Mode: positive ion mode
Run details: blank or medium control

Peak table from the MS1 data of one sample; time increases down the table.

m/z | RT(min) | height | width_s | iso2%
261.130 | 11.45 | 1.0e4 | 18 | -
222.149 | 11.45 | 9.5e3 | 14 | -
101.116 | 11.45 | 8.1e3 | 35 | -
445.164 | 11.45 | 7.8e3 | 23 | -
240.144 | 11.48 | 1.3e4 | 84 | -
162.076 | 11.48 | 9.7e3 | 33 | -
127.074 | 11.48 | 8.6e3 | 23 | -
290.034 | 11.48 | 7.3e3 | 18 | -
134.118 | 11.51 | 1.2e4 | 12 | -
95.086 | 11.51 | 1.1e4 | 18 | -
174.121 | 11.51 | 8.7e3 | 14 | -
165.062 | 11.55 | 1.2e4 | 43 | -
198.112 | 11.55 | 1.2e4 | 65 | -
212.128 | 11.55 | 1.1e4 | 33 | -
159.121 | 11.55 | 1.0e4 | 20 | -
203.081 | 11.55 | 9.6e3 | 14 | -
164.981 | 11.55 | 9.3e3 | 51 | -
122.081 | 11.59 | 1.2e5 | 57 | -
432.279 | 11.59 | 8.5e3 | 32 | -
198.124 | 11.59 | 8.4e3 | 14 | -
127.061 | 11.62 | 1.2e5 | 59 | -
119.086 | 11.62 | 1.5e4 | 93 | -
139.075 | 11.62 | 1.3e4 | 24 | -
121.101 | 11.62 | 1.3e4 | 114 | -
182.117 | 11.62 | 9.9e3 | 32 | -
98.060 | 11.62 | 9.6e3 | 43 | -
219.089 | 11.62 | 7.7e3 | 18 | -
181.048 | 11.65 | 1.0e4 | 12 | -
134.096 | 11.68 | 1.3e4 | 154 | -
181.097 | 11.68 | 1.1e4 | 45 | -
201.123 | 11.68 | 9.7e3 | 10 | -
209.153 | 11.68 | 7.9e3 | 10 | -
138.030 | 11.72 | 2.7e4 | 75 | -
176.139 | 11.72 | 1.0e4 | 57 | -
199.096 | 11.72 | 9.8e3 | 18 | -
365.206 | 11.72 | 8.5e3 | 24 | -
210.087 | 11.72 | 7.5e3 | 14 | -
118.091 | 11.75 | 2.4e4 | 67 | -
275.091 | 11.75 | 1.6e4 | 233 | -
123.081 | 11.78 | 1.7e4 | 63 | -
165.070 | 11.78 | 1.6e4 | 162 | -
185.013 | 11.78 | 1.2e4 | 154 | -
230.916 | 11.78 | 1.2e4 | 86 | -
296.045 | 11.78 | 1.2e4 | 77 | -
163.086 | 11.78 | 1.2e4 | 34 | -
159.102 | 11.78 | 9.4e3 | 16 | -
202.963 | 11.82 | 1.9e4 | 223 | -
262.164 | 11.82 | 1.2e4 | 44 | -
126.074 | 11.82 | 1.0e4 | 14 | -
167.986 | 11.82 | 8.9e3 | 26 | -
252.144 | 11.82 | 7.6e3 | 16 | -
120.972 | 11.85 | 1.2e4 | 93 | -
110.105 | 11.85 | 1.2e4 | 20 | -
179.064 | 11.85 | 9.8e3 | 38 | -
219.174 | 11.85 | 9.1e3 | 16 | -
241.191 | 11.85 | 7.4e3 | 22 | -
162.076 | 11.85 | 7.1e3 | 20 | -
171.120 | 11.85 | 6.6e3 | 12 | -
419.315 | 11.89 | 2.1e4 | 22 | -
331.988 | 11.89 | 1.5e4 | 28 | -
185.117 | 11.89 | 1.5e4 | 104 | -
203.081 | 11.89 | 1.3e4 | 77 | -
127.095 | 11.89 | 1.2e4 | 116 | -
114.055 | 11.89 | 1.1e4 | 32 | -
153.077 | 11.89 | 1.1e4 | 8 | -
159.121 | 11.89 | 1.1e4 | 12 | -
270.148 | 11.89 | 1.0e4 | 49 | -
125.082 | 11.92 | 1.5e4 | 316 | -
198.008 | 11.92 | 1.4e4 | 37 | -
159.076 | 11.92 | 7.8e3 | 28 | -
120.102 | 11.95 | 2.8e4 | 536 | -
385.090 | 11.95 | 1.1e4 | 34 | -
120.066 | 11.95 | 1.1e4 | 16 | -
209.165 | 11.95 | 1.1e4 | 49 | -
169.170 | 11.95 | 8.5e3 | 20 | -
133.097 | 11.99 | 1.2e4 | 61 | -
143.011 | 11.99 | 1.0e4 | 14 | -
118.082 | 12.02 | 2.6e4 | 75 | -
124.041 | 12.02 | 2.4e4 | 32 | -
87.092 | 12.02 | 1.4e4 | 79 | -
228.123 | 12.02 | 1.4e4 | 229 | -
200.012 | 12.02 | 1.4e4 | 87 | -
274.057 | 12.02 | 1.1e4 | 81 | -
227.211 | 12.02 | 9.6e3 | 59 | -
164.930 | 12.02 | 8.6e3 | 20 | -
240.144 | 12.06 | 1.3e4 | 39 | -
127.075 | 12.09 | 1.3e4 | 33 | -
107.061 | 12.09 | 9.5e3 | 18 | -
208.133 | 12.09 | 9.4e3 | 31 | -
611.184 | 12.09 | 8.1e3 | 12 | -
150.051 | 12.12 | 1.3e4 | 154 | -
229.118 | 12.12 | 1.1e4 | 26 | -
199.096 | 12.12 | 9.9e3 | 16 | -
248.169 | 12.12 | 9.1e3 | 69 | -
147.055 | 12.12 | 8.2e3 | 59 | -
158.986 | 12.16 | 2.8e4 | 169 | -
235.080 | 12.16 | 1.7e4 | 31 | -
290.268 | 12.16 | 1.6e4 | 443 | -
210.100 | 12.16 | 1.4e4 | 71 | -
176.139 | 12.16 | 1.1e4 | 36 | -
202.926 | 12.16 | 9.0e3 | 29 | -
227.127 | 12.16 | 8.3e3 | 16 | -
135.055 | 12.16 | 7.9e3 | 18 | -
212.105 | 12.19 | 1.9e4 | 12 | -
83.063 | 12.19 | 1.5e4 | 10 | -
169.086 | 12.19 | 9.5e3 | 14 | -
139.095 | 12.19 | 8.1e3 | 21 | -
183.017 | 12.26 | 2.7e4 | 221 | -
120.081 | 12.26 | 1.4e4 | 63 | -
179.091 | 12.26 | 9.6e3 | 24 | -
100.051 | 12.26 | 9.4e3 | 57 | -
154.049 | 12.26 | 8.7e3 | 49 | -
124.041 | 12.29 | 3.8e4 | 30 | -
227.175 | 12.29 | 1.8e4 | 85 | -
205.086 | 12.29 | 1.3e4 | 24 | -
201.123 | 12.29 | 1.2e4 | 33 | -
168.113 | 12.29 | 1.1e4 | 36 | -
166.029 | 12.29 | 1.1e4 | 15 | -
124.044 | 12.29 | 1.1e4 | 18 | -
266.232 | 12.29 | 1.0e4 | 63 | -
173.092 | 12.29 | 1.0e4 | 24 | -
215.102 | 12.29 | 1.0e4 | 16 | -
182.093 | 12.29 | 8.1e3 | 12 | -
171.120 | 12.29 | 7.9e3 | 14 | -
122.081 | 12.33 | 1.3e5 | 34 | -
127.061 | 12.33 | 1.2e5 | 28 | -
125.071 | 12.33 | 1.2e5 | 24 | -
98.097 | 12.33 | 1.1e4 | 39 | -
179.118 | 12.33 | 1.1e4 | 16 | -
168.065 | 12.33 | 7.5e3 | 14 | -
180.981 | 12.36 | 3.5e4 | 142 | -
139.075 | 12.36 | 1.4e4 | 43 | -
160.133 | 12.36 | 1.3e4 | 146 | -
127.075 | 12.36 | 9.9e3 | 32 | -
388.253 | 12.40 | 1.2e4 | 185 | -
170.997 | 12.43 | 1.5e4 | 120 | -
197.008 | 12.43 | 9.7e3 | 46 | -
199.133 | 12.43 | 6.4e3 | 14 | -
135.076 | 12.46 | 1.2e5 | 59 | -
537.165 | 12.46 | 1.1e4 | 12 | -
423.182 | 12.46 | 1.0e4 | 36 | -
222.149 | 12.46 | 9.9e3 | 16 | -
138.030 | 12.49 | 3.1e4 | 54 | -
118.082 | 12.49 | 2.5e4 | 30 | -
151.975 | 12.49 | 1.5e4 | 61 | -
236.073 | 12.49 | 8.7e3 | 22 | -
123.037 | 12.49 | 7.3e3 | 28 | -
84.064 | 12.53 | 1.2e5 | 57 | -
186.952 | 12.53 | 5.8e4 | 367 | -
118.091 | 12.53 | 2.4e4 | 12 | -
222.950 | 12.53 | 1.5e4 | 183 | -
167.101 | 12.53 | 1.2e4 | 58 | -
169.086 | 12.53 | 1.2e4 | 18 | -
269.211 | 12.53 | 1.1e4 | 61 | -
189.160 | 12.53 | 1.1e4 | 16 | -
194.129 | 12.53 | 1.0e4 | 38 | -
196.017 | 12.53 | 8.7e3 | 20 | -
198.008 | 12.56 | 1.5e4 | 42 | -
164.970 | 12.59 | 1.7e4 | 156 | -
242.078 | 12.59 | 9.7e3 | 26 | -
170.056 | 12.59 | 8.2e3 | 16 | -
274.056 | 12.59 | 7.9e3 | 18 | -
118.070 | 12.63 | 9.9e3 | 12 | -
139.112 | 12.63 | 9.1e3 | 28 | -
154.097 | 12.63 | 8.1e3 | 10 | -
115.076 | 12.63 | 7.7e3 | 16 | -
125.071 | 12.66 | 1.1e5 | 8 | -
165.062 | 12.66 | 1.3e4 | 67 | -
230.916 | 12.66 | 1.2e4 | 34 | -
290.034 | 12.66 | 9.3e3 | 18 | -
134.118 | 12.66 | 7.3e3 | 14 | -
197.128 | 12.69 | 1.0e4 | 18 | -
139.075 | 12.73 | 1.2e4 | 14 | -
185.165 | 12.73 | 1.1e4 | 85 | -
159.157 | 12.73 | 1.0e4 | 20 | -
152.100 | 12.76 | 1.4e4 | 107 | -
182.118 | 12.76 | 1.4e4 | 312 | -
246.170 | 12.76 | 1.1e4 | 22 | -
172.976 | 12.76 | 1.1e4 | 42 | -
179.064 | 12.76 | 9.0e3 | 30 | -
224.128 | 12.80 | 7.7e3 | 22 | -
107.061 | 12.80 | 7.0e3 | 30 | -
197.154 | 12.80 | 6.3e3 | 12 | -
210.930 | 12.83 | 1.5e4 | 61 | -
110.035 | 12.83 | 9.1e3 | 18 | -
81.070 | 12.83 | 7.7e3 | 10 | -
127.061 | 12.87 | 1.1e5 | 26 | -
118.082 | 12.87 | 2.6e4 | 24 | -
139.075 | 12.87 | 1.2e4 | 16 | -
98.097 | 12.87 | 1.1e4 | 18 | -
103.051 | 12.87 | 1.0e4 | 16 | -
157.170 | 12.87 | 9.5e3 | 44 | -
192.102 | 12.87 | 7.5e3 | 12 | -
255.206 | 12.90 | 3.2e4 | 390 | -
174.121 | 12.90 | 8.5e3 | 26 | -
232.154 | 12.90 | 8.4e3 | 18 | -
81.047 | 12.90 | 8.0e3 | 18 | -
135.076 | 12.93 | 1.0e5 | 20 | -
124.041 | 12.93 | 3.0e4 | 34 | -
206.102 | 12.93 | 1.3e4 | 63 | -
